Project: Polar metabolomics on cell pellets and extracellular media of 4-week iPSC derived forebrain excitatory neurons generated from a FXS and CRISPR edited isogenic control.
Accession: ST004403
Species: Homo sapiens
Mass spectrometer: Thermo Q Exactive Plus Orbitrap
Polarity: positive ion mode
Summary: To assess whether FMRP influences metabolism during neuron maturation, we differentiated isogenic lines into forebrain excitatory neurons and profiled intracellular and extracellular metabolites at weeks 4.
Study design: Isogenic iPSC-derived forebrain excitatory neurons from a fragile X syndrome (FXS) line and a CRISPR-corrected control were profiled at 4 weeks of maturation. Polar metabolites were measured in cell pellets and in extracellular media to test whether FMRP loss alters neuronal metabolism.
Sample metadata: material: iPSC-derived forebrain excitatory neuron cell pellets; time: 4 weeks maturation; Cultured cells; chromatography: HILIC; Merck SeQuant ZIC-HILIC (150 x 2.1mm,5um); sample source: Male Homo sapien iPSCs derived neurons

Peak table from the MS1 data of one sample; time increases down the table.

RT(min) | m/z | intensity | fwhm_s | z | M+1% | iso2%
10.20 | 706.797 | 8.5e4 | 17 | - | - | -
10.20 | 217.082 | 6.1e4 | 14 | - | - | -
10.20 | 136.112 | 5.6e4 | 12 | - | - | -
10.20 | 87.538 | 5.1e4 | 17 | - | - | -
10.23 | 90.092 | 1.1e6 | 26 | - | - | -
10.23 | 134.118 | 4.7e5 | 20 | - | - | -
10.23 | 447.039 | 1.8e5 | 19 | - | - | -
10.23 | 140.038 | 1.3e5 | 153 | - | - | -
10.23 | 366.150 | 1.1e5 | 14 | - | - | -
10.23 | 148.067 | 8.8e4 | 9 | - | - | -
10.23 | 168.069 | 8.1e4 | 98 | - | - | -
10.23 | 538.167 | 6.5e4 | 10 | - | - | -
10.23 | 87.056 | 6.0e4 | 28 | - | - | -
10.23 | 170.081 | 5.7e4 | 26 | - | - | -
10.23 | 228.123 | 5.1e4 | 14 | - | - | -
10.25 | 823.762 | 1.9e5 | 17 | - | - | -
10.25 | 257.153 | 6.7e4 | 16 | - | - | -
10.25 | 115.051 | 5.6e4 | 12 | - | - | -
10.25 | 545.002 | 5.3e4 | 10 | - | - | -
10.25 | 128.144 | 4.5e4 | 13 | - | - | -
10.27 | 243.074 | 5.1e4 | 12 | - | - | -
10.30 | 618.324 | 1.9e5 | 25 | - | - | -
10.30 | 158.922 | 6.3e4 | 15 | - | - | -
10.30 | 212.128 | 5.7e4 | 17 | - | - | -
10.32 | 380.858 | 1.3e5 | 16 | - | - | -
10.32 | 278.910 | 7.6e4 | 20 | - | - | -
10.32 | 279.102 | 4.6e4 | 17 | - | - | -
10.35 | 242.642 | 1.1e6 | 20 | 2 | 28 | -
10.35 | 336.140 | 3.6e5 | 12 | - | - | -
10.35 | 291.082 | 2.8e5 | 12 | - | - | -
10.35 | 134.045 | 1.7e5 | 13 | - | - | -
10.35 | 484.277 | 1.1e5 | 19 | - | - | -
10.35 | 313.064 | 1.1e5 | 14 | - | - | -
10.35 | 358.876 | 7.3e4 | 17 | - | - | -
10.35 | 220.925 | 7.2e4 | 25 | - | - | -
10.35 | 262.140 | 5.5e4 | 7 | - | - | -
10.35 | 185.165 | 4.8e4 | 13 | - | - | -
10.37 | 142.948 | 3.9e5 | 25 | - | - | -
10.37 | 167.090 | 7.0e4 | 25 | - | - | -
10.37 | 172.112 | 6.2e4 | 9 | - | - | -
